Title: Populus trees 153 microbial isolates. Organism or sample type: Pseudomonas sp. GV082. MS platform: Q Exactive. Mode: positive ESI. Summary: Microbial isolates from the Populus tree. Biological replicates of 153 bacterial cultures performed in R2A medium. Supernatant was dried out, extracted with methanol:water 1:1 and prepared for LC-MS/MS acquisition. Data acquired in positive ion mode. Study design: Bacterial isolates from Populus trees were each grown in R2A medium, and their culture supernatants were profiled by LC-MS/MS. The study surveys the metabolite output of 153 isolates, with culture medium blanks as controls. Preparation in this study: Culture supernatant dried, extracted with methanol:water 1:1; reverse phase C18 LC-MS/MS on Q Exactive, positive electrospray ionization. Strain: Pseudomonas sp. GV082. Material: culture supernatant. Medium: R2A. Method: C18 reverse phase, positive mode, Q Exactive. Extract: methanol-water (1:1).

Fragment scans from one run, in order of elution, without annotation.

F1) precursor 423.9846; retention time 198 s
TALL	289.009 333.989
SHORT	274.994 290.012 293.004 300.001 301.009 307.020 330.036 334.992 352.000

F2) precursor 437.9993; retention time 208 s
TALL	289.009 333.989
SHORT	133.086 274.994 290.013 293.005 300.001 301.009 307.020 330.036 334.992 377.979

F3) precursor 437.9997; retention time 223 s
TALL	289.009 333.989
SHORT	274.994 290.012 293.005 300.002 307.020 330.036 334.992 377.979

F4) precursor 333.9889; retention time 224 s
TALL	289.009
MEDIUM	333.989
SHORT	101.060 109.065 113.060 115.075 146.060 169.086 290.012 293.136 294.942 300.001 301.009 307.020 330.036

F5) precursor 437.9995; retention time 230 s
TALL	289.009 333.989
SHORT	274.994 290.012 293.004 300.002 301.009 307.020 330.036 334.992 352.000

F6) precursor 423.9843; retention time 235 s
TALL	289.009 333.989
SHORT	274.993 290.012 293.004 300.001 301.009 307.020 330.036 334.992

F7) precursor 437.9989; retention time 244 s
TALL	289.009 333.989
SHORT	274.994 290.012 293.004 300.002 301.009 307.020 330.036 334.992

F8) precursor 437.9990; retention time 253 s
TALL	289.009 333.989
SHORT	274.994 290.012 293.004 300.001 301.009 307.020 330.036 334.992

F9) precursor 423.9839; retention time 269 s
TALL	289.009 333.989
SHORT	274.994 290.012 293.004 300.001 301.009 307.020 330.036 334.992

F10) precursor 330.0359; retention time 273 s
TALL	289.009
MEDIUM	144.044 248.212
SHORT	141.012 273.033 284.049 290.012 307.020 330.036

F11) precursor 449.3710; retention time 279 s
TALL	449.371
MEDIUM	331.275 373.296 390.323 407.349 432.345
SHORT	332.278 348.301 374.299 391.326 408.353 415.318 416.321 433.348

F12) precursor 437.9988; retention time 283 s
TALL	289.009 333.989
SHORT	274.994 290.012 293.004 300.002 307.020 330.036 334.992

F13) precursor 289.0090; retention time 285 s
TALL	144.044
MEDIUM	146.027 259.202
SHORT	113.060 145.048 169.086 179.107 268.208

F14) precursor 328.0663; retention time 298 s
TALL	128.053 130.049 172.043 174.039 328.066
MEDIUM	129.056 146.027 148.023 173.046 190.032 192.028 208.026
SHORT	100.022 102.017 120.045 131.052 147.030 164.036 175.042 180.048 182.044 191.036 192.037 193.031 214.016 226.016 260.210 283.073 290.696 320.221

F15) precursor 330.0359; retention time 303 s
TALL	289.009
MEDIUM	320.221 320.722
SHORT	123.081 130.049 239.205 268.702 269.203 284.023 290.013 290.697 291.198 298.226 298.728 307.020 312.018 321.224 330.037

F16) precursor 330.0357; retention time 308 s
TALL	289.009
MEDIUM	320.221 320.722
SHORT	123.081 268.702 269.204 290.013 290.696 298.226 298.727 307.020 321.224 330.036

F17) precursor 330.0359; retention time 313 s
TALL	289.009
MEDIUM	239.205 243.068
SHORT	210.183 225.057 252.213 290.012 307.020 320.220 320.723 330.037

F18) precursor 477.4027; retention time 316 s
TALL	477.403
MEDIUM	359.306 418.354 435.381 460.376
SHORT	360.309 376.332 401.328 402.331 419.357 436.384 443.349 444.352 461.379

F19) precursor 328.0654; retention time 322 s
TALL	128.053 130.049 172.043 174.039 328.066
MEDIUM	129.056 146.027 148.023 173.046 190.032 192.028 208.026
SHORT	100.022 102.017 120.044 131.052 147.031 164.036 175.042 180.048 182.044 191.036 193.031 226.016 283.073

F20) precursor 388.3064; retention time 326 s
TALL	252.213 329.259 388.307
MEDIUM	371.281
SHORT	252.714 253.216 287.212 330.263 372.284

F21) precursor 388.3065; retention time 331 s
TALL	252.213 329.259 388.307
MEDIUM	252.714 371.281
SHORT	123.080 251.204 253.215 287.212 330.262 372.284

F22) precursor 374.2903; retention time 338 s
TALL	289.009 333.989
MEDIUM	252.212 315.243 374.292
SHORT	109.065 123.080 169.086 274.994 293.004 300.001 301.009 307.020 330.037 332.980 357.265 358.267

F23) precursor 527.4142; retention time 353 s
TALL	527.416
MEDIUM	253.221 468.367 485.394 510.389
SHORT	252.213 252.714 253.722 254.223 451.341 469.371 486.396 493.362 511.392

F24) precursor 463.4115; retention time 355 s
TALL	463.412
MEDIUM	253.221 387.337 446.385
SHORT	113.060 115.075 123.080 252.212 252.714 253.722 254.224 386.325 386.353 388.340 404.364 405.367 429.358 430.362 445.402 447.389

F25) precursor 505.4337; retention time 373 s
TALL	505.434
MEDIUM	446.385 463.412 488.407
SHORT	123.080 252.213 253.220 333.309 387.337 388.340 404.362 429.359 430.363 445.373 447.388 464.415 471.381 472.385 487.394 489.411
